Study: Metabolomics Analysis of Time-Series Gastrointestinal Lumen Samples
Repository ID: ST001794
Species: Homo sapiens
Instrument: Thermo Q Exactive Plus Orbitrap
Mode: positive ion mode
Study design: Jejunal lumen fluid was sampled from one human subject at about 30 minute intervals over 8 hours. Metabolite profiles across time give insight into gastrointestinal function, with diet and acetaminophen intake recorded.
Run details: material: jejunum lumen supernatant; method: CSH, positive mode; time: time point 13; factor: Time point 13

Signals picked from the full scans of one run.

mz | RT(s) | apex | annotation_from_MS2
141.001 | 7 | 3.8e6 |
141.001 | 15 | 3.9e6 |
533.328 | 23 | 4.9e6 |
527.161 | 23 | 4.3e6 |
570.312 | 23 | 3.2e6 | C29H48NO8S+
360.152 | 23 | 2.1e6 |
294.156 | 23 | 1.4e6 |
498.291 | 23 | 1.0e6 |
516.301 | 23 | 9.4e5 |
365.107 | 23 | 6.9e6 |
277.091 | 23 | 6.1e6 | C9H18NaO8+
132.077 | 23 | 2.5e6 |
329.086 | 23 | 2.0e6 | C12H18NaO9+
347.096 | 23 | 1.7e6 |
392.133 | 23 | 1.5e6 |
293.057 | 23 | 1.5e6 |
314.172 | 23 | 9.6e5 |
138.056 | 24 | 4.9e6 | C7H8NO2+
203.053 | 24 | 3.8e6 |
468.252 | 24 | 1.4e6 |
454.236 | 24 | 1.1e6 |
287.075 | 24 | 1.0e6 |
275.111 | 24 | 1.0e6 |
301.091 | 24 | 1.0e6 |
259.080 | 24 | 1.0e6 |
291.096 | 24 | 3.7e6 |
136.049 | 24 | 3.7e6 |
229.156 | 24 | 2.9e6 |
164.129 | 24 | 2.5e6 |
160.134 | 24 | 2.4e6 |
293.162 | 24 | 1.7e6 |
236.073 | 24 | 1.4e6 |
182.082 | 24 | 1.4e6 |
189.074 | 24 | 9.4e5 |
220.120 | 25 | 7.8e6 |
173.079 | 25 | 6.3e6 |
132.103 | 25 | 4.7e6 | C6H14NO2+
166.087 | 25 | 4.2e6 | C9H12NO2+
217.106 | 25 | 4.2e6 |
271.076 | 25 | 2.0e6 |
305.162 | 25 | 2.0e6 |
239.150 | 25 | 2.0e6 |
188.071 | 25 | 1.9e6 |
230.119 | 25 | 1.8e6 |
307.071 | 25 | 1.8e6 |
204.103 | 25 | 1.5e6 |
194.118 | 25 | 1.3e6 |
199.109 | 25 | 1.3e6 |
162.113 | 25 | 1.2e6 |
196.098 | 25 | 1.2e6 |
205.098 | 25 | 1.2e6 |
140.071 | 25 | 1.1e6 |
269.115 | 25 | 1.1e6 |
261.132 | 25 | 1.1e6 |
216.103 | 25 | 9.7e5 |
266.140 | 25 | 9.5e5 |
146.093 | 25 | 9.2e5 |
195.124 | 25 | 3.6e6 |
124.076 | 25 | 2.5e6 | C7H10NO+
151.097 | 25 | 2.1e6 |
122.097 | 25 | 1.0e6 |
174.092 | 25 | 1.0e6 |
244.098 | 26 | 1.3e6 |
533.328 | 27 | 1.5e7 |
570.312 | 27 | 3.9e6 | C29H48NO8S+
498.291 | 27 | 3.3e6 |
516.301 | 27 | 2.6e6 |
480.280 | 27 | 1.8e6 |
462.269 | 27 | 1.1e6 |
538.284 | 27 | 9.5e5 |
130.160 | 27 | 9.0e6 | C8H20N+
152.071 | 27 | 4.6e6 | C8H10NO2+
227.176 | 27 | 3.8e6 | C12H23N2O2+
172.134 | 27 | 3.0e6 | C9H18NO2+
195.089 | 27 | 2.2e6 |
539.325 | 27 | 2.1e6 | C30H43N4O5+
263.140 | 27 | 1.5e6 |
239.119 | 27 | 1.4e6 |
563.358 | 27 | 1.3e6 |
490.266 | 27 | 1.2e6 |
579.354 | 27 | 1.1e6 |
308.187 | 27 | 1.0e6 |
207.060 | 27 | 9.5e5 |
245.187 | 27 | 9.2e5 |
565.374 | 27 | 9.1e5 |
279.172 | 27 | 9.0e5 |
468.284 | 28 | 2.6e6 |
182.191 | 28 | 2.5e6 | C12H24N+
395.292 | 28 | 9.9e5 |
517.333 | 29 | 4.8e7 |
464.285 | 29 | 4.2e7 |
482.296 | 29 | 1.7e7 |
999.606 | 29 | 3.5e6 |
545.365 | 29 | 2.6e6 |
522.288 | 29 | 2.0e6 |
499.323 | 29 | 9.0e5 |
302.234 | 29 | 8.7e6 |
489.309 | 29 | 3.6e6 | C26H41N4O5+
180.103 | 29 | 1.8e6 |
271.155 | 29 | 1.6e6 |
354.214 | 29 | 1.1e6 |
584.346 | 29 | 1.0e6 |
200.165 | 29 | 1.0e6 |
500.306 | 29 | 3.6e7 |
306.192 | 29 | 1.5e6 |
334.224 | 29 | 1.3e6 |
575.375 | 30 | 4.5e6 | C29H55N2O7S+
432.313 | 30 | 4.4e6 | Glycoursodeoxycholic acid, C26H43NO5 [M+H-H2O]+
414.302 | 30 | 3.7e6 |
244.192 | 30 | 3.2e6 |
450.324 | 30 | 2.3e6 |
207.160 | 30 | 2.1e6 |
289.250 | 30 | 1.2e6 |
226.181 | 30 | 4.5e6 |
314.234 | 30 | 2.0e6 |
965.618 | 30 | 1.5e6 |
402.287 | 30 | 1.4e6 |
356.245 | 30 | 9.6e5 |
466.318 | 31 | 1.2e8 |
483.345 | 31 | 3.4e7 | C26H47N2O6+
448.307 | 31 | 3.3e7 | C26H42NO5+
430.297 | 31 | 2.7e7 | C26H40NO4+
948.656 | 31 | 2.2e7 |
953.612 | 31 | 1.9e7 | C52H86N2NaO12+
931.630 | 31 | 1.2e7 | C52H87N2O12+
412.286 | 31 | 1.1e7 | C26H38NO3+
511.376 | 31 | 9.7e6 |
488.300 | 31 | 5.5e6 | C26H43NNaO6+
381.313 | 31 | 2.6e6 |
401.339 | 31 | 2.5e6 |
510.356 | 31 | 1.2e6 |
393.276 | 31 | 1.1e6 |
377.281 | 31 | 4.6e6 | C22H37N2O3+
384.276 | 31 | 2.0e6 |
975.594 | 31 | 1.0e6 |
348.276 | 31 | 9.9e5 |
358.260 | 32 | 7.4e6 |
573.327 | 32 | 1.1e6 |
541.351 | 32 | 1.1e6 |
364.235 | 32 | 9.0e5 |
395.292 | 33 | 6.8e6 | C22H39N2O4+
534.348 | 33 | 2.1e6 | C27H52NO7S+
417.274 | 33 | 1.8e6 |
328.250 | 33 | 1.3e6 |
717.370 | 33 | 9.3e5 |
316.250 | 33 | 9.3e5 |
228.197 | 33 | 4.2e6 | C13H26NO2+
212.021 | 33 | 3.0e6 |
273.255 | 33 | 1.6e6 |
466.301 | 34 | 2.8e6 | C26H44NO4S+
501.338 | 34 | 2.5e6 |
484.311 | 34 | 1.2e6 |
401.279 | 34 | 5.8e6 |
399.324 | 34 | 1.1e6 | C22H43N2O4+
361.286 | 35 | 5.7e6 | C22H37N2O2+
383.328 | 35 | 1.2e7 | C22H43N2O3+
365.318 | 35 | 1.1e6 |
387.182 | 36 | 4.2e6 |
404.208 | 36 | 3.8e6 |
432.312 | 36 | 2.4e8 |
414.302 | 36 | 1.8e8 | C26H40NO3+
899.640 | 36 | 6.1e7 | C52H87N2O10+
379.297 | 36 | 4.5e7 | C22H39N2O3+
467.350 | 36 | 4.5e7 | C26H47N2O5+
472.305 | 36 | 2.2e7 |
495.381 | 36 | 2.0e7 | C28H51N2O5+
828.613 | 36 | 9.4e6 |
494.361 | 36 | 4.5e6 |
916.667 | 36 | 2.1e6 |
339.270 | 36 | 1.6e6 |
449.339 | 36 | 1.1e6 |
488.277 | 36 | 1.1e6 |
508.377 | 36 | 1.0e6 |
481.366 | 36 | 9.5e5 |
359.328 | 36 | 2.9e6 | C20H43N2O3+
304.177 | 37 | 1.9e6 |
342.265 | 37 | 6.2e6 | CAR 12:1, C19H35NO4 [M+H]+
141.001 | 38 | 3.8e6 |
343.297 | 38 | 1.0e6 |
450.323 | 38 | 2.6e8 | C26H44NO5+
921.622 | 38 | 4.1e7 | C52H86N2NaO10+
899.640 | 38 | 3.5e7 | C52H87N2O10+
381.313 | 38 | 7.2e6 | C22H41N2O3+
916.666 | 38 | 2.0e6 |
937.588 | 38 | 1.1e6 |
353.270 | 38 | 1.1e6 |
508.376 | 38 | 1.1e6 |
158.155 | 39 | 1.5e7 |
225.197 | 39 | 6.6e6 | C13H24N2O [M+H]+
426.323 | 39 | 1.8e6 | C24H44NO5+
363.302 | 39 | 1.3e6 |
484.365 | 39 | 9.6e5 | C27H50NO6+
512.337 | 39 | 9.6e5 |
386.292 | 39 | 8.0e6 | C21H40NO5+
555.316 | 39 | 1.4e6 |
410.292 | 40 | 2.4e6 | CAR 16:3;O, C23H39NO5 [M+H]+
365.318 | 40 | 1.2e6 |
347.307 | 40 | 9.0e5 |
385.344 | 40 | 3.6e6 | C22H45N2O3+
392.281 | 40 | 1.2e6 |
407.326 | 40 | 1.0e6 |
368.281 | 41 | 4.6e6 | CAR 14:2, C21H37NO4 [M+H]+
356.281 | 42 | 5.1e6 | CAR 13:1, C20H37NO4 [M+H]+
274.275 | 42 | 2.2e6 |
381.313 | 42 | 2.0e6 | C22H41N2O3+
403.295 | 42 | 9.7e5 |
382.297 | 42 | 4.9e6 |
344.281 | 43 | 2.7e6 |
301.286 | 43 | 1.4e6 |
484.365 | 43 | 1.4e6 | C27H50NO6+
130.160 | 43 | 1.3e6 | C8H20N+
341.281 | 44 | 6.1e7 | CUDA (internal standard), C19H36N2O3 [M+H]+
428.386 | 44 | 3.0e6 | C24H50N3O3+
442.402 | 44 | 2.5e6 |
363.263 | 44 | 1.1e6 |
478.295 | 45 | 2.4e7 |
306.280 | 45 | 6.0e6 |
360.182 | 45 | 3.2e6 |
149.060 | 45 | 2.3e6 |
500.277 | 45 | 1.7e6 |
342.374 | 45 | 1.4e6 |
365.318 | 45 | 1.3e6 |
555.316 | 45 | 1.1e6 |
332.151 | 45 | 9.3e5 |
694.404 | 45 | 2.6e7 |
358.297 | 45 | 2.6e7 | CAR 13:0, C20H39NO4 [M+H]+
370.297 | 45 | 1.9e7 | CAR 14:1, C21H39NO4 [M+H]+
699.359 | 45 | 1.5e7 |
518.326 | 45 | 9.6e6 | LPC 18:3, C26H48NO7P [M+H]+
412.307 | 45 | 6.7e6 | CAR 16:2;O, C23H41NO5 [M+H]+
353.270 | 45 | 6.1e6 | C21H37O4+
394.297 | 45 | 2.6e6 |
360.313 | 45 | 2.2e6 |
332.281 | 45 | 1.6e6 |
523.353 | 45 | 1.5e6 |
387.360 | 45 | 1.4e6 |
214.253 | 45 | 1.4e6 |
468.311 | 45 | 1.3e6 |
337.236 | 45 | 1.3e6 |
414.324 | 45 | 1.0e6 |
330.265 | 45 | 1.0e6 |
279.233 | 45 | 9.9e5 |
438.323 | 45 | 9.3e5 |
230.249 | 46 | 2.2e6 | C14H32NO+
130.160 | 48 | 1.4e6 | C8H20N+
370.297 | 51 | 2.5e6 | CAR 14:1, C21H39NO4 [M+H]+
694.404 | 52 | 3.1e6 |
699.359 | 52 | 1.9e6 |
518.326 | 56 | 4.2e6 | LPC 18:3, C26H48NO7P [M+H]+
141.001 | 62 | 3.8e6 |
308.257 | 62 | 9.2e5 |
130.160 | 62 | 1.5e6 | C8H20N+
304.301 | 63 | 3.0e6 | C21H38N+
568.342 | 63 | 2.3e6 |
480.310 | 63 | 1.7e6 |
696.419 | 63 | 1.4e8 |
701.374 | 63 | 5.6e7 |
286.275 | 63 | 5.1e7 | C17H36NO2+
268.265 | 63 | 2.9e7 | C17H34NO+
263.238 | 63 | 8.2e6 | C18H31O+
337.275 | 63 | 7.7e6 |
494.326 | 63 | 7.5e6 |
724.451 | 63 | 7.0e6 |
679.393 | 63 | 4.9e6 |
1379.761 | 63 | 3.6e6 |
964.662 | 63 | 2.9e6 |
499.328 | 63 | 2.8e6 |
661.382 | 63 | 2.5e6 |
245.227 | 63 | 2.5e6 |
372.312 | 63 | 2.4e6 |
422.376 | 63 | 1.6e6 |
174.102 | 63 | 1.4e6 |
422.328 | 63 | 1.3e6 |
717.348 | 63 | 1.1e6 |
174.106 | 63 | 1.0e6 |
1374.805 | 64 | 1.4e6 |
355.286 | 65 | 1.8e7 |
544.342 | 65 | 4.9e6 |
517.339 | 65 | 1.7e6 |
264.241 | 65 | 1.5e6 |
437.350 | 65 | 1.2e6 |
520.342 | 65 | 3.5e7 | C26H50NO7P [M+H]+
532.350 | 65 | 2.5e6 |
537.305 | 66 | 1.5e6 |
548.345 | 66 | 1.1e6 |
358.203 | 68 | 2.5e6 | C21H28NO4+
313.145 | 69 | 1.2e6 | C19H20O4 [M+H]+
300.291 | 69 | 9.1e5 |
482.326 | 70 | 2.1e6 |
485.289 | 70 | 1.9e6 | C22H46O9P+
467.279 | 70 | 1.0e6 |
130.160 | 71 | 1.7e6 | C8H20N+
520.342 | 71 | 2.6e8 | C26H50NO7P [M+H]+
1220.709 | 71 | 4.2e6 |
130.083 | 71 | 2.8e6 |
318.301 | 71 | 1.9e6 |
130.086 | 71 | 1.9e6 |
542.324 | 71 | 1.8e7 | C26H50NNaO7P+
398.328 | 71 | 5.2e6 | CAR 16:1, C23H43NO4 [M+H]+
1039.678 | 71 | 1.5e6 |
1061.660 | 71 | 1.3e6 | C52H100N2NaO14P2+
466.294 | 71 | 9.3e5 |
478.295 | 73 | 7.4e6 |
558.297 | 73 | 9.2e5 |
247.228 | 76 | 3.5e6 | C14H31O3+
292.286 | 76 | 1.9e6 |
264.254 | 76 | 1.8e6 | C14H34NO3+
546.358 | 77 | 2.0e6 | C28H53NO7P+
672.419 | 77 | 9.7e5 |
466.295 | 78 | 8.0e6 | LPE 17:1, C22H44NO7P [M+H]+
496.342 | 79 | 1.6e7 | LPC 16:0, C24H50NO7P [M+H]+
518.324 | 79 | 1.6e6 |
298.348 | 79 | 1.6e6 |
130.160 | 79 | 1.5e6 | C8H20N+
424.344 | 81 | 7.3e6 | C25H46NO4+
130.160 | 81 | 1.7e6 | C8H20N+
356.281 | 81 | 1.4e6 | C20H38NO4+
400.307 | 81 | 1.3e6 |
539.321 | 84 | 3.0e7 |
562.397 | 84 | 1.6e7 |
1055.654 | 84 | 4.6e6 |
561.377 | 84 | 1.8e6 |
555.295 | 84 | 1.2e6 |
534.366 | 85 | 3.2e7 |
355.286 | 85 | 7.1e6 | C21H39O4+
263.238 | 85 | 2.8e6 | C18H31O+
677.374 | 85 | 2.2e6 |
337.275 | 85 | 2.1e6 | C21H37O3+
499.328 | 85 | 1.3e6 |
517.339 | 85 | 1.3e6 |
703.390 | 85 | 8.2e6 |
672.419 | 85 | 3.1e6 |
439.366 | 85 | 1.6e6 |
698.435 | 85 | 1.5e7 |
1034.657 | 85 | 4.3e6 |
357.301 | 85 | 2.9e6 |
339.291 | 86 | 1.1e6 |
496.342 | 87 | 4.6e8 |
124.083 | 87 | 4.7e6 |
991.677 | 87 | 4.7e6 | C48H101N2O14P2+
1198.726 | 87 | 3.6e6 |
124.086 | 87 | 3.4e6 |
130.160 | 87 | 1.8e6 | C8H20N+
124.334 | 87 | 1.2e6 |
496.132 | 87 | 1.1e6 |
518.324 | 87 | 2.0e7 |
522.357 | 87 | 1.7e7 | LPC 18:1, C26H52NO7P [M+H]+
1013.659 | 87 | 2.6e6 | C48H100N2NaO14P2+
454.295 | 89 | 6.2e6 | LPE 16:0, C21H44NO7P [M+H]+
539.321 | 91 | 4.6e6 |
534.366 | 91 | 4.2e6 |
355.286 | 92 | 9.2e5 | C21H39O4+
375.323 | 94 | 2.6e6 | C20H43N2O4+
332.333 | 94 | 8.0e6 | C23H42N [M]+
698.435 | 94 | 4.2e6 |
703.391 | 94 | 3.1e6 |
448.292 | 94 | 1.1e6 |
522.357 | 96 | 6.0e7 | LPC 18:1, C26H52NO7P [M+H]+
544.340 | 96 | 5.8e6 | LPC 18:1, C26H52NO7P [M+Na]+
130.160 | 97 | 2.1e6 | C8H20N+
400.344 | 97 | 6.0e6 |
590.429 | 97 | 1.0e6 |
502.376 | 97 | 1.4e7 |
546.402 | 97 | 4.4e6 | C29H56NO8+
487.384 | 97 | 1.7e6 |
121.065 | 97 | 1.2e6 |
326.270 | 98 | 1.4e7 | C19H36NO3+
354.302 | 98 | 1.0e7 | C21H40NO3+
331.226 | 98 | 8.4e6 |
480.310 | 98 | 2.3e6 |
370.297 | 98 | 1.0e8 | C21H40NO4+
414.323 | 98 | 8.8e7 | C23H44NO5+
458.349 | 98 | 4.0e7 |
398.328 | 98 | 3.5e7 |
375.252 | 98 | 5.1e6 |
227.129 | 98 | 3.9e6 | C12H19O4+
510.357 | 98 | 3.4e6 |
353.270 | 98 | 2.4e6 | C21H37O4+
454.391 | 98 | 1.2e6 |
441.322 | 98 | 1.1e6 |
183.102 | 98 | 1.1e6 |
426.359 | 98 | 9.2e5 |
442.354 | 99 | 1.6e7 | C25H48NO5+
397.296 | 99 | 9.1e6 | C23H41O5+
486.381 | 99 | 5.1e6 | C27H52NO6+
419.278 | 99 | 2.6e6 |
440.375 | 99 | 2.3e6 |
484.402 | 99 | 1.9e6 |
271.155 | 99 | 1.1e6 |
498.417 | 99 | 9.3e5 |
463.305 | 99 | 9.1e5 |
141.001 | 99 | 4.1e6 |
375.323 | 101 | 1.8e6 |
130.160 | 104 | 2.1e6 | C8H20N+
426.359 | 107 | 2.8e7 | CAR 18:1, C25H47NO4 [M+H]+
510.357 | 108 | 4.9e7 |
532.340 | 108 | 4.3e6 |
402.359 | 108 | 3.0e6 |
324.291 | 109 | 1.1e7 | C20H38NO2+
346.273 | 109 | 1.9e6 |
